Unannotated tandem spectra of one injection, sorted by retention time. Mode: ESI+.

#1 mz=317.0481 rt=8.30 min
peaks <- data.frame(mass_to_charge = c(274.053, 302.039, 303.048),
  rel = c(18.5, 100.0, 31.0))

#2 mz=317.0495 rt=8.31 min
peaks <- data.frame(mass_to_charge = c(302.042, 302.120),
  rel = c(100.0, 11.4))

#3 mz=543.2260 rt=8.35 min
peaks <- data.frame(mass_to_charge = c(123.117, 149.059, 169.123, 177.054, 178.061, 195.066, 327.161, 345.170, 346.173, 363.176),
  rel = c(17.9, 14.2, 42.2, 100.0, 11.1, 20.2, 14.8, 56.9, 14.6, 11.0))

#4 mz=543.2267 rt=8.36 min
peaks <- data.frame(mass_to_charge = c(123.116, 149.060, 169.123, 177.055, 187.134, 195.064, 327.157, 345.169, 346.176, 363.184),
  rel = c(10.9, 17.4, 52.0, 100.0, 11.3, 22.7, 11.0, 61.2, 11.1, 11.7))

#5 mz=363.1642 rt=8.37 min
peaks <- data.frame(mass_to_charge = c(81.067, 95.088, 121.065, 123.119, 149.063, 150.063, 175.031, 177.055, 178.060, 299.154),
  rel = c(13.8, 10.1, 10.9, 33.7, 34.4, 9.0, 9.1, 100.0, 15.7, 11.0))

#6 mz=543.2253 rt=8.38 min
peaks <- data.frame(mass_to_charge = c(149.059, 169.122, 177.055, 178.060, 187.134, 195.067, 327.159, 345.170, 346.175, 363.182),
  rel = c(17.1, 56.2, 100.0, 9.9, 9.7, 20.0, 15.2, 62.8, 14.2, 11.3))

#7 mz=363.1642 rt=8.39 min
peaks <- data.frame(mass_to_charge = c(81.070, 93.069, 95.086, 121.065, 123.117, 149.062, 159.043, 160.045, 177.055, 178.061),
  rel = c(10.4, 10.5, 11.8, 19.1, 39.0, 33.7, 19.2, 8.4, 100.0, 19.8))

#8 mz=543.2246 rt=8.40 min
peaks <- data.frame(mass_to_charge = c(123.117, 149.059, 169.122, 177.055, 178.058, 195.065, 327.159, 345.169, 346.171, 363.180),
  rel = c(10.7, 12.2, 57.5, 100.0, 11.5, 19.5, 15.3, 63.3, 16.2, 14.0))

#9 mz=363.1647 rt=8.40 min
peaks <- data.frame(mass_to_charge = c(81.069, 93.072, 95.087, 103.058, 121.066, 123.118, 131.050, 149.060, 159.042, 177.057),
  rel = c(23.5, 14.6, 19.2, 8.9, 10.5, 43.3, 9.0, 46.4, 28.8, 100.0))

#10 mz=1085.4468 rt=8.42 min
peaks <- data.frame(mass_to_charge = c(177.057, 187.130, 345.174, 363.180, 364.181, 381.190, 382.198, 525.238, 543.252, 544.252),
  rel = c(14.6, 9.4, 18.8, 18.7, 8.0, 100.0, 16.9, 7.4, 20.3, 8.6))

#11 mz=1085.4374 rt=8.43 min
peaks <- data.frame(mass_to_charge = c(177.052, 345.169, 363.178, 364.200, 364.261, 381.193, 382.198, 525.225, 543.228, 544.266),
  rel = c(13.6, 24.2, 30.3, 7.6, 6.4, 100.0, 17.7, 13.2, 11.9, 7.3))

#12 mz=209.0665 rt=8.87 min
peaks <- data.frame(mass_to_charge = c(77.039, 79.055, 91.053, 106.040, 121.067, 135.045, 149.064, 179.034, 181.077, 193.048),
  rel = c(12.4, 15.6, 18.3, 13.4, 26.2, 17.0, 20.9, 100.0, 11.3, 14.2))

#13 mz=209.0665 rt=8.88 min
peaks <- data.frame(mass_to_charge = c(77.039, 91.055, 106.041, 107.049, 121.068, 149.059, 150.064, 179.035, 180.034, 193.051),
  rel = c(11.2, 27.0, 20.5, 10.4, 23.7, 15.2, 11.6, 100.0, 16.3, 11.1))

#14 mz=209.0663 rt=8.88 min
peaks <- data.frame(mass_to_charge = c(89.038, 91.054, 106.040, 107.049, 121.064, 135.047, 149.060, 179.032, 180.034, 193.049),
  rel = c(9.6, 32.7, 19.2, 13.5, 32.8, 10.6, 15.7, 100.0, 16.6, 10.5))

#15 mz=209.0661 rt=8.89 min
peaks <- data.frame(mass_to_charge = c(79.053, 91.055, 106.042, 107.049, 121.064, 135.045, 149.059, 179.034, 180.037, 193.048),
  rel = c(23.1, 24.6, 11.9, 10.4, 27.7, 7.7, 14.4, 100.0, 10.2, 16.3))

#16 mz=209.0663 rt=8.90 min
peaks <- data.frame(mass_to_charge = c(77.038, 78.045, 79.054, 91.055, 106.042, 121.066, 149.061, 179.034, 180.038, 193.050),
  rel = c(11.0, 7.5, 11.1, 24.4, 9.8, 20.0, 23.7, 100.0, 8.7, 11.4))

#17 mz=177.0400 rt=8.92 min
peaks <- data.frame(mass_to_charge = c(77.038, 79.054, 91.054, 93.070, 95.048, 103.056, 105.071, 121.064, 131.049, 132.054),
  rel = c(100.0, 50.8, 60.3, 36.8, 19.5, 62.7, 34.6, 29.4, 42.8, 20.3))

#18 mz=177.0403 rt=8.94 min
peaks <- data.frame(mass_to_charge = c(77.039, 79.054, 91.054, 93.070, 103.055, 105.071, 121.065, 131.048, 149.061, 159.048),
  rel = c(100.0, 30.9, 64.9, 42.0, 74.5, 41.0, 46.5, 50.4, 13.3, 17.3))

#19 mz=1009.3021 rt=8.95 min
peaks <- data.frame(mass_to_charge = c(167.070, 177.055, 178.058, 195.064, 196.067, 325.106, 326.112, 327.113, 343.117, 344.123),
  rel = c(2.0, 39.9, 5.0, 19.9, 2.9, 100.0, 18.4, 3.4, 52.0, 10.7))

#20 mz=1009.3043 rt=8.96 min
peaks <- data.frame(mass_to_charge = c(177.055, 178.058, 195.066, 196.066, 325.106, 326.110, 327.114, 343.119, 344.121),
  rel = c(41.7, 3.3, 15.7, 2.1, 100.0, 18.3, 2.7, 50.0, 8.6))

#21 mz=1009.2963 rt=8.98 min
peaks <- data.frame(mass_to_charge = c(131.052, 177.054, 178.057, 195.065, 325.107, 326.109, 343.117, 344.119),
  rel = c(2.4, 41.6, 3.4, 17.9, 100.0, 20.8, 46.8, 9.7))

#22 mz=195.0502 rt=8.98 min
peaks <- data.frame(mass_to_charge = c(77.040, 81.033, 81.070, 91.054, 93.070, 95.048, 103.054, 121.066, 131.048, 149.064),
  rel = c(48.7, 8.5, 8.8, 55.1, 43.1, 8.5, 20.1, 100.0, 8.4, 29.8))

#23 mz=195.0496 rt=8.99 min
peaks <- data.frame(mass_to_charge = c(77.039, 79.056, 81.066, 91.054, 93.068, 95.048, 103.056, 121.064, 122.071, 149.060),
  rel = c(34.0, 10.4, 6.9, 31.9, 43.9, 6.4, 19.3, 100.0, 12.1, 15.5))

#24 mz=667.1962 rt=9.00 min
peaks <- data.frame(mass_to_charge = c(131.048, 147.045, 149.058, 165.055, 177.055, 195.066, 309.095, 310.097, 325.105, 326.111),
  rel = c(11.9, 100.0, 6.4, 9.1, 50.1, 22.4, 20.8, 8.5, 23.3, 9.5))

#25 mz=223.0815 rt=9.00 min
peaks <- data.frame(mass_to_charge = c(139.076, 148.051, 149.059, 165.055, 167.069, 176.047, 177.054, 179.069, 180.077, 191.070),
  rel = c(47.3, 100.0, 68.6, 74.0, 45.7, 69.5, 63.6, 61.9, 86.6, 78.6))

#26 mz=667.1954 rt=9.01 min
peaks <- data.frame(mass_to_charge = c(131.050, 147.045, 149.062, 163.063, 165.055, 177.053, 195.069, 291.085, 309.097, 325.111),
  rel = c(8.5, 100.0, 9.1, 9.1, 14.2, 47.8, 22.6, 9.3, 13.6, 20.5))

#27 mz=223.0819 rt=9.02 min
peaks <- data.frame(mass_to_charge = c(105.071, 139.075, 148.052, 149.059, 165.055, 167.070, 176.049, 177.055, 180.077, 191.070),
  rel = c(42.5, 62.1, 100.0, 46.0, 78.2, 63.9, 47.8, 38.5, 74.0, 70.6))

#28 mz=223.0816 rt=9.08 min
peaks <- data.frame(mass_to_charge = c(139.075, 148.053, 149.059, 161.060, 165.055, 167.070, 176.047, 177.054, 180.078, 191.070),
  rel = c(51.7, 100.0, 39.4, 33.1, 80.6, 54.7, 56.2, 40.9, 59.8, 67.7))

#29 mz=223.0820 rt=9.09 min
peaks <- data.frame(mass_to_charge = c(105.069, 139.076, 148.052, 149.059, 165.055, 167.070, 176.047, 177.055, 180.079, 191.070),
  rel = c(36.9, 50.0, 100.0, 41.1, 62.7, 51.8, 46.8, 42.7, 61.2, 55.7))

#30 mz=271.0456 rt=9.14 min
peaks <- data.frame(mass_to_charge = c(65.041, 130.944, 150.048, 153.015, 153.039),
  rel = c(31.4, 25.3, 24.9, 100.0, 53.3))

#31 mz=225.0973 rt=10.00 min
peaks <- data.frame(mass_to_charge = c(121.065, 149.060, 151.075, 161.063, 164.080, 176.081, 177.056, 179.107, 181.047, 192.079),
  rel = c(35.9, 15.3, 73.7, 20.1, 17.3, 35.6, 71.9, 23.8, 40.2, 100.0))

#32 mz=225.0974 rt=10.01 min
peaks <- data.frame(mass_to_charge = c(121.066, 147.079, 151.076, 161.059, 164.084, 176.088, 177.055, 179.108, 181.049, 192.079),
  rel = c(18.6, 15.9, 51.7, 36.8, 17.9, 28.9, 76.7, 16.8, 20.4, 100.0))

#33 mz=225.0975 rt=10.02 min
peaks <- data.frame(mass_to_charge = c(121.066, 147.080, 151.077, 161.060, 164.085, 176.082, 177.055, 179.106, 181.051, 192.079),
  rel = c(30.8, 18.2, 54.3, 35.7, 15.9, 37.1, 75.6, 21.4, 32.8, 100.0))

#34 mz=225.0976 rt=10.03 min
peaks <- data.frame(mass_to_charge = c(121.066, 147.081, 149.061, 151.076, 161.059, 164.082, 176.084, 177.055, 181.048, 192.077),
  rel = c(25.8, 27.3, 21.3, 59.4, 32.4, 22.2, 30.8, 71.1, 35.2, 100.0))

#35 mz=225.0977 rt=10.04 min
peaks <- data.frame(mass_to_charge = c(121.065, 147.080, 151.076, 161.058, 176.082, 177.055, 179.106, 181.050, 192.079, 193.081),
  rel = c(31.2, 18.8, 40.3, 22.1, 35.2, 75.0, 16.9, 20.2, 100.0, 17.2))

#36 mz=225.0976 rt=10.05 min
peaks <- data.frame(mass_to_charge = c(121.066, 147.081, 149.059, 151.075, 161.060, 176.082, 177.055, 179.107, 181.050, 192.078),
  rel = c(30.1, 21.6, 19.6, 46.4, 33.2, 40.1, 81.5, 31.1, 32.4, 100.0))

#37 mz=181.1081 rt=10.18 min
peaks <- data.frame(mass_to_charge = c(79.053, 91.055, 93.069, 95.086, 105.070, 107.085, 121.066, 121.102, 135.117, 163.111),
  rel = c(33.8, 37.2, 100.0, 43.3, 19.7, 54.2, 17.2, 46.9, 58.5, 18.8))

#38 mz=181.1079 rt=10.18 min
peaks <- data.frame(mass_to_charge = c(79.054, 81.070, 91.054, 93.069, 95.084, 107.085, 121.103, 135.117, 145.103, 163.110),
  rel = c(18.0, 20.4, 32.9, 61.4, 40.6, 100.0, 31.3, 46.9, 18.0, 17.8))

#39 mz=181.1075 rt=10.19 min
peaks <- data.frame(mass_to_charge = c(79.054, 81.070, 91.053, 93.069, 95.084, 107.085, 119.084, 121.103, 135.115, 163.112),
  rel = c(36.9, 24.8, 31.6, 66.9, 41.0, 100.0, 27.9, 41.8, 58.1, 23.6))

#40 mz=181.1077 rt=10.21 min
peaks <- data.frame(mass_to_charge = c(79.056, 81.068, 91.053, 93.070, 95.086, 105.071, 107.086, 121.064, 121.101, 135.119),
  rel = c(29.9, 24.9, 28.2, 80.1, 33.3, 23.3, 100.0, 20.8, 46.9, 64.0))

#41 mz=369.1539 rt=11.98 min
peaks <- data.frame(mass_to_charge = c(151.078, 201.090, 231.103, 283.095, 284.101, 298.122, 299.127, 311.121, 319.142, 320.141),
  rel = c(54.6, 18.3, 21.6, 35.6, 21.8, 100.0, 46.0, 31.8, 19.7, 25.8))

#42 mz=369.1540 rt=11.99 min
peaks <- data.frame(mass_to_charge = c(151.075, 231.101, 268.109, 283.096, 284.103, 298.118, 299.123, 305.119, 311.130, 320.140),
  rel = c(73.3, 14.7, 14.3, 36.2, 15.1, 100.0, 27.5, 13.7, 19.6, 31.5))

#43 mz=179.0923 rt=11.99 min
peaks <- data.frame(mass_to_charge = c(77.038, 95.048, 104.062, 121.068, 123.044, 124.050, 131.050, 138.067, 149.061, 151.073),
  rel = c(26.4, 50.9, 12.3, 14.1, 86.4, 13.0, 13.9, 100.0, 21.4, 6.6))

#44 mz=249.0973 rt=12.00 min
peaks <- data.frame(mass_to_charge = c(91.056, 151.070, 158.074, 159.039, 172.085, 174.066, 175.067, 189.092, 190.091, 201.091),
  rel = c(7.8, 10.6, 17.1, 8.6, 9.4, 73.5, 18.0, 100.0, 15.0, 51.2))

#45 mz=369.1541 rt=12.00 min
peaks <- data.frame(mass_to_charge = c(151.075, 189.089, 283.098, 284.100, 298.120, 299.130, 311.124, 320.136, 321.135, 351.150),
  rel = c(47.0, 15.9, 36.5, 19.7, 100.0, 28.3, 24.2, 17.7, 10.8, 13.2))

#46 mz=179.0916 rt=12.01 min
peaks <- data.frame(mass_to_charge = c(77.039, 91.052, 95.049, 104.063, 121.064, 123.044, 131.051, 138.067, 149.059, 164.085),
  rel = c(29.6, 9.7, 61.2, 12.4, 18.6, 95.1, 15.6, 100.0, 22.6, 10.3))

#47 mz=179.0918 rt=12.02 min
peaks <- data.frame(mass_to_charge = c(77.039, 95.049, 103.053, 104.061, 121.066, 123.043, 131.049, 138.067, 139.071, 149.058),
  rel = c(21.0, 62.2, 12.1, 11.9, 17.2, 86.3, 9.6, 100.0, 8.5, 16.3))

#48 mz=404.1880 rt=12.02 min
peaks <- data.frame(mass_to_charge = c(151.076, 152.080, 174.068, 175.074, 177.088, 189.092, 190.095, 201.092, 203.110, 219.102),
  rel = c(100.0, 10.3, 12.9, 15.3, 13.2, 65.4, 11.3, 29.2, 18.5, 17.0))

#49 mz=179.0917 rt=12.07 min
peaks <- data.frame(mass_to_charge = c(77.038, 91.054, 95.049, 103.054, 104.062, 121.065, 123.044, 131.050, 138.068, 149.060),
  rel = c(18.2, 10.5, 65.6, 7.8, 8.8, 17.0, 89.0, 9.7, 100.0, 28.7))

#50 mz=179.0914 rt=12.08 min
peaks <- data.frame(mass_to_charge = c(77.039, 91.053, 95.049, 103.054, 104.062, 121.064, 123.044, 131.049, 138.067, 149.060),
  rel = c(23.3, 8.2, 64.9, 9.6, 14.8, 17.5, 80.2, 9.2, 100.0, 21.1))

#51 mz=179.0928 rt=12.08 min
peaks <- data.frame(mass_to_charge = c(77.038, 91.053, 95.049, 103.055, 104.061, 121.064, 123.044, 131.049, 138.067, 149.061),
  rel = c(30.2, 10.6, 66.2, 12.2, 14.2, 19.8, 91.7, 16.7, 100.0, 19.4))

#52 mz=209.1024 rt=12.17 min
peaks <- data.frame(mass_to_charge = c(93.033, 110.038, 119.049, 125.059, 137.058, 147.041, 153.054, 154.059, 168.078, 179.073),
  rel = c(5.5, 5.3, 7.0, 32.3, 3.3, 6.6, 100.0, 8.0, 46.9, 7.4))

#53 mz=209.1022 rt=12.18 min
peaks <- data.frame(mass_to_charge = c(93.033, 110.037, 125.060, 126.063, 147.043, 151.075, 153.054, 154.058, 168.078, 179.072),
  rel = c(3.5, 6.3, 30.3, 3.4, 3.4, 5.1, 100.0, 6.7, 39.3, 6.6))

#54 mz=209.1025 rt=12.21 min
peaks <- data.frame(mass_to_charge = c(93.034, 110.037, 125.060, 147.045, 151.075, 153.055, 154.058, 168.078, 169.081, 179.070),
  rel = c(3.6, 5.2, 31.7, 3.2, 3.5, 100.0, 7.1, 41.4, 4.3, 4.0))

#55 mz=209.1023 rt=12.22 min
peaks <- data.frame(mass_to_charge = c(93.033, 110.037, 125.060, 147.045, 151.076, 153.055, 154.058, 168.078, 169.082, 179.069),
  rel = c(3.3, 4.7, 32.1, 2.3, 2.6, 100.0, 6.8, 42.5, 3.7, 3.9))

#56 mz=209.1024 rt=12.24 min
peaks <- data.frame(mass_to_charge = c(93.034, 110.036, 125.060, 147.044, 151.075, 153.055, 154.058, 168.078, 169.081, 179.071),
  rel = c(3.3, 5.0, 31.6, 2.3, 2.4, 100.0, 7.5, 41.7, 3.5, 3.0))

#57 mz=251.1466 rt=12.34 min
peaks <- data.frame(mass_to_charge = c(85.066, 91.059, 119.046, 151.073, 163.071, 177.090, 179.069, 180.081, 194.094, 195.094),
  rel = c(6.9, 7.1, 6.8, 11.3, 15.2, 6.4, 17.5, 8.4, 100.0, 12.9))

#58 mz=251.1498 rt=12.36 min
peaks <- data.frame(mass_to_charge = c(85.065, 123.116, 147.047, 151.080, 163.079, 177.091, 179.072, 180.074, 194.092, 195.101),
  rel = c(9.9, 5.4, 7.5, 8.6, 5.8, 6.6, 28.2, 7.5, 100.0, 21.8))

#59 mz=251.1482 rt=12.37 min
peaks <- data.frame(mass_to_charge = c(85.064, 103.047, 119.047, 147.040, 166.136, 177.088, 179.069, 194.095, 195.092, 219.135),
  rel = c(13.9, 5.2, 8.6, 14.1, 4.6, 5.9, 29.1, 100.0, 11.8, 4.6))

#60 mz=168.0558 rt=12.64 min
peaks <- data.frame(mass_to_charge = c(65.038, 68.993, 93.033, 95.054, 107.049, 110.035, 125.059, 126.064, 153.057, 153.096),
  rel = c(19.2, 7.4, 25.5, 7.8, 6.1, 45.3, 100.0, 17.5, 22.8, 7.4))

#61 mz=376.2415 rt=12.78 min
peaks <- data.frame(mass_to_charge = c(137.123, 209.133, 218.127, 292.200, 292.250, 293.189, 302.209, 358.249, 374.312),
  rel = c(24.8, 24.8, 23.9, 100.0, 37.8, 75.2, 36.1, 20.6, 21.0))

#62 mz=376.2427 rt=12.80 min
peaks <- data.frame(mass_to_charge = c(209.128, 210.128, 219.126, 275.182, 292.203, 293.186, 294.192, 302.185, 303.188, 358.254),
  rel = c(26.6, 13.1, 10.9, 10.9, 60.8, 53.4, 9.3, 100.0, 21.0, 21.3))

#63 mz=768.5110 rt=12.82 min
peaks <- data.frame(mass_to_charge = c(239.025, 376.056, 376.260, 377.249, 393.287, 394.283, 394.382, 555.020),
  rel = c(3.4, 3.4, 100.0, 18.8, 87.0, 24.7, 3.7, 4.6))

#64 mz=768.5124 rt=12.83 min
peaks <- data.frame(mass_to_charge = c(376.135, 376.258, 377.261, 393.286, 393.444, 394.290, 395.283, 579.715),
  rel = c(2.0, 100.0, 24.2, 63.1, 2.9, 26.6, 6.3, 2.1))

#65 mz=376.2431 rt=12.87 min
peaks <- data.frame(mass_to_charge = c(209.129, 210.129, 218.130, 275.181, 292.201, 293.189, 294.188, 302.186, 303.188, 358.245),
  rel = c(38.4, 5.8, 13.5, 8.9, 66.4, 64.3, 10.2, 100.0, 26.6, 18.3))

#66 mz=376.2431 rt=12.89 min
peaks <- data.frame(mass_to_charge = c(208.148, 209.127, 218.128, 275.179, 292.202, 293.188, 302.185, 303.183, 358.248, 359.254),
  rel = c(7.9, 42.8, 7.8, 17.0, 62.8, 71.2, 100.0, 20.4, 9.2, 10.8))

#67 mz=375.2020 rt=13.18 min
peaks <- data.frame(mass_to_charge = c(83.048, 95.049, 95.079, 161.137, 177.130, 201.124, 209.131, 213.127, 302.181, 315.193),
  rel = c(83.2, 100.0, 30.2, 26.3, 29.0, 69.1, 33.2, 30.2, 51.1, 56.1))

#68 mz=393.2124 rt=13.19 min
peaks <- data.frame(mass_to_charge = c(95.049, 133.106, 175.152, 191.143, 201.130, 219.135, 255.170, 297.174, 376.258, 377.261),
  rel = c(8.9, 7.7, 5.8, 8.9, 13.9, 10.4, 4.2, 9.5, 100.0, 29.0))

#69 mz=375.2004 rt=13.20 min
peaks <- data.frame(mass_to_charge = c(67.058, 83.048, 95.050, 175.146, 191.140, 201.130, 202.128, 241.198, 302.186, 315.199),
  rel = c(21.6, 44.0, 100.0, 27.8, 29.7, 35.1, 16.4, 17.8, 27.2, 47.9))

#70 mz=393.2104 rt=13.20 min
peaks <- data.frame(mass_to_charge = c(95.050, 119.088, 133.100, 173.135, 191.141, 201.127, 219.136, 297.168, 376.257, 377.263),
  rel = c(10.3, 10.3, 19.3, 11.0, 29.9, 46.9, 22.7, 18.1, 100.0, 24.4))

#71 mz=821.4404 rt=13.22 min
peaks <- data.frame(mass_to_charge = c(113.097, 297.173, 309.172, 315.187, 333.203, 357.206, 375.217, 376.224, 393.226, 394.230),
  rel = c(31.1, 50.2, 29.8, 24.3, 23.8, 24.6, 100.0, 36.4, 66.4, 17.5))

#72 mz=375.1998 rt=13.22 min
peaks <- data.frame(mass_to_charge = c(67.055, 83.048, 95.049, 95.083, 173.132, 191.146, 192.148, 201.127, 297.181, 315.193),
  rel = c(12.3, 70.8, 100.0, 11.4, 13.9, 22.9, 11.2, 55.4, 12.7, 31.2))

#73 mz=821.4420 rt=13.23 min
peaks <- data.frame(mass_to_charge = c(113.095, 201.130, 297.175, 309.170, 315.195, 333.207, 357.203, 375.219, 376.218, 393.225),
  rel = c(20.8, 12.4, 44.8, 29.2, 31.0, 22.9, 20.4, 100.0, 25.9, 56.9))

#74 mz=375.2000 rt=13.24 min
peaks <- data.frame(mass_to_charge = c(67.053, 83.050, 95.050, 119.084, 133.104, 191.140, 201.128, 269.188, 297.184, 315.192),
  rel = c(23.6, 56.6, 100.0, 16.8, 11.5, 18.2, 64.8, 11.6, 13.5, 39.5))

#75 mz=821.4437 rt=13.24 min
peaks <- data.frame(mass_to_charge = c(113.096, 175.149, 297.177, 309.170, 315.190, 333.207, 357.204, 375.218, 376.214, 393.225),
  rel = c(18.2, 12.1, 51.3, 22.1, 24.4, 21.0, 21.5, 100.0, 19.3, 63.6))

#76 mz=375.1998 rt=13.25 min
peaks <- data.frame(mass_to_charge = c(67.054, 83.050, 95.049, 95.085, 113.098, 175.153, 191.145, 201.129, 297.184, 315.197),
  rel = c(18.9, 51.8, 100.0, 11.5, 13.7, 9.1, 25.2, 54.2, 10.0, 25.0))

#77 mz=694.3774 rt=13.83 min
peaks <- data.frame(mass_to_charge = c(137.133, 149.133, 163.062, 163.151, 243.209, 261.221, 262.227, 335.260, 353.270, 354.270),
  rel = c(7.7, 9.0, 34.7, 14.9, 19.9, 66.2, 15.4, 7.0, 100.0, 25.1))

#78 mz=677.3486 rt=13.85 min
peaks <- data.frame(mass_to_charge = c(91.040, 95.084, 163.060, 243.209, 244.210, 261.221, 262.220, 335.263, 353.267, 354.267),
  rel = c(13.4, 14.4, 46.1, 17.8, 17.1, 84.9, 23.6, 13.8, 100.0, 27.3))

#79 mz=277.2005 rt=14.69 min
peaks <- data.frame(mass_to_charge = c(67.055, 79.054, 81.071, 93.070, 95.085, 107.084, 109.100, 119.087, 121.100, 135.117),
  rel = c(12.5, 58.2, 18.4, 100.0, 21.0, 39.7, 11.8, 12.3, 28.1, 19.6))

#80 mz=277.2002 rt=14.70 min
peaks <- data.frame(mass_to_charge = c(67.054, 79.054, 81.068, 91.054, 93.070, 95.084, 105.071, 107.084, 121.104, 135.117),
  rel = c(13.3, 62.9, 33.3, 29.0, 100.0, 17.7, 11.4, 38.5, 26.1, 24.7))

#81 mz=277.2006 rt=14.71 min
peaks <- data.frame(mass_to_charge = c(67.053, 79.054, 81.069, 91.056, 93.070, 95.083, 105.068, 107.086, 121.101, 135.119),
  rel = c(16.7, 51.8, 20.5, 13.7, 100.0, 12.8, 14.0, 30.5, 30.9, 16.5))

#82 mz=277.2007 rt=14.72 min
peaks <- data.frame(mass_to_charge = c(67.054, 79.053, 81.070, 91.054, 93.070, 95.085, 107.086, 119.084, 121.101, 135.119),
  rel = c(19.1, 54.5, 25.3, 25.7, 100.0, 20.6, 35.4, 11.2, 29.1, 19.8))

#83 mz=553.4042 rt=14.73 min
peaks <- data.frame(mass_to_charge = c(81.067, 95.082, 200.177, 275.217, 277.228, 291.249, 301.206, 383.300, 447.325, 535.418),
  rel = c(57.0, 67.6, 67.6, 64.9, 73.7, 56.1, 95.6, 79.8, 62.3, 100.0))

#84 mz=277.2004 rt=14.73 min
peaks <- data.frame(mass_to_charge = c(67.055, 79.054, 81.069, 91.054, 93.069, 95.085, 107.085, 121.102, 135.117, 149.133),
  rel = c(16.4, 56.3, 20.3, 19.9, 100.0, 16.0, 30.7, 27.1, 27.4, 12.5))

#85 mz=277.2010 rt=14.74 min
peaks <- data.frame(mass_to_charge = c(67.054, 79.054, 81.069, 91.055, 93.070, 95.086, 107.085, 109.100, 121.102, 135.116),
  rel = c(13.3, 54.6, 19.8, 24.2, 100.0, 19.0, 41.5, 13.5, 32.8, 19.3))

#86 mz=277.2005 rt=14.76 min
peaks <- data.frame(mass_to_charge = c(67.054, 79.054, 81.069, 91.053, 93.070, 95.085, 105.070, 107.085, 121.101, 135.116),
  rel = c(14.4, 62.0, 21.0, 26.0, 100.0, 14.5, 13.0, 41.2, 30.6, 29.8))

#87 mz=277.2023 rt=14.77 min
peaks <- data.frame(mass_to_charge = c(67.055, 79.054, 81.069, 91.054, 93.070, 95.085, 105.070, 107.085, 121.101, 135.116),
  rel = c(19.2, 63.4, 26.2, 26.8, 100.0, 16.0, 14.5, 39.5, 33.4, 31.6))

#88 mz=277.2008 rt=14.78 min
peaks <- data.frame(mass_to_charge = c(67.053, 79.054, 81.069, 91.054, 93.070, 95.087, 105.068, 107.087, 121.101, 135.117),
  rel = c(19.8, 72.4, 29.0, 19.4, 100.0, 19.0, 13.0, 39.5, 30.3, 33.5))

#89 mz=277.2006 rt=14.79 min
peaks <- data.frame(mass_to_charge = c(67.054, 69.069, 79.054, 81.070, 91.053, 93.070, 95.086, 107.085, 121.103, 135.116),
  rel = c(21.3, 11.7, 64.0, 26.6, 22.2, 100.0, 20.5, 47.2, 28.3, 25.5))

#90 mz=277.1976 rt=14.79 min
peaks <- data.frame(mass_to_charge = c(67.054, 79.053, 81.069, 91.053, 93.070, 95.085, 105.070, 107.086, 121.100, 135.118),
  rel = c(14.8, 74.1, 28.8, 32.0, 100.0, 19.7, 20.5, 43.1, 32.8, 24.6))

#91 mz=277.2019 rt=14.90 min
peaks <- data.frame(mass_to_charge = c(67.054, 69.071, 79.055, 81.069, 91.053, 93.070, 95.086, 107.085, 121.102, 135.115),
  rel = c(16.7, 15.3, 58.6, 22.2, 23.4, 100.0, 23.1, 44.0, 35.3, 24.8))

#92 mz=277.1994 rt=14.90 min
peaks <- data.frame(mass_to_charge = c(67.053, 77.039, 79.054, 81.071, 91.054, 93.070, 95.086, 107.084, 121.101, 135.116),
  rel = c(16.1, 11.7, 58.5, 21.3, 28.9, 100.0, 21.8, 45.6, 32.5, 33.6))

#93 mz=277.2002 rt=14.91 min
peaks <- data.frame(mass_to_charge = c(67.054, 79.054, 81.068, 91.054, 93.069, 94.073, 95.085, 107.085, 121.101, 135.116),
  rel = c(23.5, 68.0, 22.9, 22.4, 100.0, 13.6, 19.3, 37.9, 28.9, 25.4))

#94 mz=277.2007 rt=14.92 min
peaks <- data.frame(mass_to_charge = c(67.053, 79.054, 81.069, 91.054, 93.070, 95.085, 105.070, 107.085, 121.100, 135.117),
  rel = c(16.8, 56.0, 22.5, 29.9, 100.0, 18.4, 15.0, 43.3, 30.1, 20.5))

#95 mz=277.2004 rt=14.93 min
peaks <- data.frame(mass_to_charge = c(67.054, 79.055, 81.070, 91.053, 93.070, 95.085, 107.085, 109.104, 121.101, 135.116),
  rel = c(25.8, 70.7, 21.7, 24.8, 100.0, 18.6, 48.8, 19.3, 35.6, 20.2))

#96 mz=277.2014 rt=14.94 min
peaks <- data.frame(mass_to_charge = c(67.055, 79.053, 81.068, 91.054, 93.070, 95.085, 105.067, 107.085, 121.101, 135.117),
  rel = c(20.6, 70.1, 32.4, 30.6, 100.0, 22.5, 16.1, 42.7, 29.1, 18.1))

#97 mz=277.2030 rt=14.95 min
peaks <- data.frame(mass_to_charge = c(67.056, 79.054, 81.069, 91.053, 93.070, 95.086, 105.069, 107.086, 121.102, 135.117),
  rel = c(15.0, 65.8, 28.6, 30.6, 100.0, 21.6, 20.5, 38.3, 30.4, 27.0))

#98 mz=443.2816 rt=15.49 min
peaks <- data.frame(mass_to_charge = c(69.033, 81.069, 87.043, 95.086, 109.101, 111.045, 121.101, 129.056, 147.065, 261.218),
  rel = c(100.0, 25.7, 26.0, 29.1, 27.5, 57.0, 27.0, 88.4, 47.5, 62.4))

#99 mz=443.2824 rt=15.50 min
peaks <- data.frame(mass_to_charge = c(69.033, 95.082, 99.044, 109.100, 111.044, 129.055, 135.116, 147.066, 149.132, 261.229),
  rel = c(81.0, 28.9, 29.9, 32.8, 57.3, 100.0, 29.8, 53.0, 26.6, 36.9))

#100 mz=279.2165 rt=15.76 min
peaks <- data.frame(mass_to_charge = c(67.054, 68.057, 79.053, 81.070, 95.086, 107.082, 109.100, 121.103, 131.088, 137.129),
  rel = c(87.6, 9.9, 9.1, 100.0, 73.9, 7.4, 26.7, 9.2, 7.4, 9.0))

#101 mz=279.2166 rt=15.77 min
peaks <- data.frame(mass_to_charge = c(67.053, 79.054, 81.069, 82.072, 93.067, 95.086, 107.085, 109.101, 121.100, 137.133),
  rel = c(77.7, 12.3, 100.0, 9.0, 13.5, 63.6, 13.5, 18.4, 10.0, 8.3))

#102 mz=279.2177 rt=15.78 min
peaks <- data.frame(mass_to_charge = c(67.054, 69.068, 79.055, 81.070, 83.083, 93.070, 95.085, 96.092, 109.101, 123.116),
  rel = c(97.8, 11.0, 11.8, 80.0, 10.0, 14.8, 100.0, 12.2, 29.9, 11.1))

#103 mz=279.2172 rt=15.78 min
peaks <- data.frame(mass_to_charge = c(67.055, 79.052, 81.070, 82.070, 93.068, 95.085, 107.085, 109.099, 121.103, 123.117),
  rel = c(61.0, 14.2, 100.0, 6.6, 10.5, 76.0, 12.8, 24.5, 7.6, 14.0))

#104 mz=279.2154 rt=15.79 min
peaks <- data.frame(mass_to_charge = c(67.054, 79.052, 81.069, 82.074, 93.069, 95.087, 96.086, 107.084, 109.102, 123.117),
  rel = c(91.2, 12.7, 100.0, 14.5, 16.7, 75.1, 12.3, 26.6, 31.4, 9.6))

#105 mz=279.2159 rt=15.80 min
peaks <- data.frame(mass_to_charge = c(67.054, 79.055, 81.069, 93.069, 95.086, 96.087, 107.084, 109.100, 123.116, 131.085),
  rel = c(80.2, 13.4, 100.0, 14.8, 68.8, 12.2, 12.6, 19.8, 10.9, 15.1))

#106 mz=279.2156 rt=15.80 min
peaks <- data.frame(mass_to_charge = c(67.054, 79.053, 81.069, 93.069, 95.085, 96.090, 107.085, 109.101, 131.084, 133.096),
  rel = c(77.1, 18.5, 100.0, 14.2, 86.0, 7.9, 14.2, 27.7, 8.8, 10.0))

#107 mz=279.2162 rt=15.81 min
peaks <- data.frame(mass_to_charge = c(67.054, 69.069, 79.055, 81.070, 82.073, 93.070, 95.085, 107.084, 109.102, 121.098),
  rel = c(82.6, 10.8, 12.7, 100.0, 12.5, 15.5, 91.3, 11.8, 35.6, 9.3))

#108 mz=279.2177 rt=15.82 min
peaks <- data.frame(mass_to_charge = c(65.039, 67.054, 68.057, 79.054, 81.069, 93.071, 95.085, 107.086, 109.101, 123.116),
  rel = c(10.3, 88.8, 9.4, 17.6, 100.0, 17.4, 87.5, 16.8, 25.2, 10.0))

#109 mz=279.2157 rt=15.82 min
peaks <- data.frame(mass_to_charge = c(67.053, 79.053, 81.070, 93.069, 95.085, 107.087, 109.100, 110.100, 121.102, 135.113),
  rel = c(90.8, 10.4, 100.0, 10.6, 88.1, 20.6, 28.1, 7.9, 10.3, 8.3))

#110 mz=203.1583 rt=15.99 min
peaks <- data.frame(mass_to_charge = c(81.070, 91.055, 93.070, 95.086, 105.070, 107.085, 109.101, 119.086, 133.100, 147.117),
  rel = c(26.3, 40.3, 21.9, 24.5, 100.0, 17.9, 22.2, 52.4, 42.4, 52.2))

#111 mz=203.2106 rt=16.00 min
peaks <- data.frame(mass_to_charge = c(81.070, 91.054, 93.069, 95.085, 105.070, 107.085, 109.101, 119.085, 133.101, 147.118),
  rel = c(24.9, 41.5, 19.9, 26.5, 100.0, 18.8, 19.4, 47.7, 37.9, 53.7))

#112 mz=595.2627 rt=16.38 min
peaks <- data.frame(mass_to_charge = c(109.102, 113.092, 155.010, 209.016, 243.242, 261.215, 317.063, 335.072, 335.259, 336.256),
  rel = c(7.6, 5.8, 11.6, 5.7, 7.9, 12.6, 5.4, 9.0, 100.0, 20.2))

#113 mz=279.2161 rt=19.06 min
peaks <- data.frame(mass_to_charge = c(67.054, 69.072, 79.054, 81.070, 82.076, 95.086, 109.101, 121.098, 123.117, 137.131),
  rel = c(66.7, 4.7, 10.1, 100.0, 4.7, 66.2, 34.8, 13.0, 18.4, 5.9))

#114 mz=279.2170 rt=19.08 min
peaks <- data.frame(mass_to_charge = c(67.054, 79.054, 81.070, 82.071, 93.070, 95.086, 107.086, 109.102, 123.117, 137.136),
  rel = c(80.2, 8.6, 93.3, 9.6, 10.7, 100.0, 8.3, 50.3, 27.0, 9.9))

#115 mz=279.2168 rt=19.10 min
peaks <- data.frame(mass_to_charge = c(67.054, 69.070, 81.070, 83.085, 93.070, 95.086, 96.089, 107.088, 109.101, 123.117),
  rel = c(80.3, 9.6, 100.0, 7.5, 7.8, 75.0, 7.7, 7.2, 47.9, 26.4))

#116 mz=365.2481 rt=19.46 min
peaks <- data.frame(mass_to_charge = c(85.065, 93.071, 97.076, 263.199, 264.203),
  rel = c(12.3, 6.6, 5.4, 100.0, 29.0))

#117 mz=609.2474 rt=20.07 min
peaks <- data.frame(mass_to_charge = c(448.255, 591.261, 591.341),
  rel = c(42.1, 100.0, 39.9))

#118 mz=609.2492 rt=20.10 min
peaks <- data.frame(mass_to_charge = c(517.224, 531.292, 577.243, 591.257),
  rel = c(49.5, 64.4, 54.4, 100.0))

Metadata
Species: Eremophila magnifica
Mass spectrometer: micrOTOF-Q II
Study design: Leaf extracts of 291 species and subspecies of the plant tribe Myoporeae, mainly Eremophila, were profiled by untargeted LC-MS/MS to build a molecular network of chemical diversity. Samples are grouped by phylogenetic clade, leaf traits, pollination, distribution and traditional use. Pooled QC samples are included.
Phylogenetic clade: h
Material: leaf extract
Setting: eremean
Title: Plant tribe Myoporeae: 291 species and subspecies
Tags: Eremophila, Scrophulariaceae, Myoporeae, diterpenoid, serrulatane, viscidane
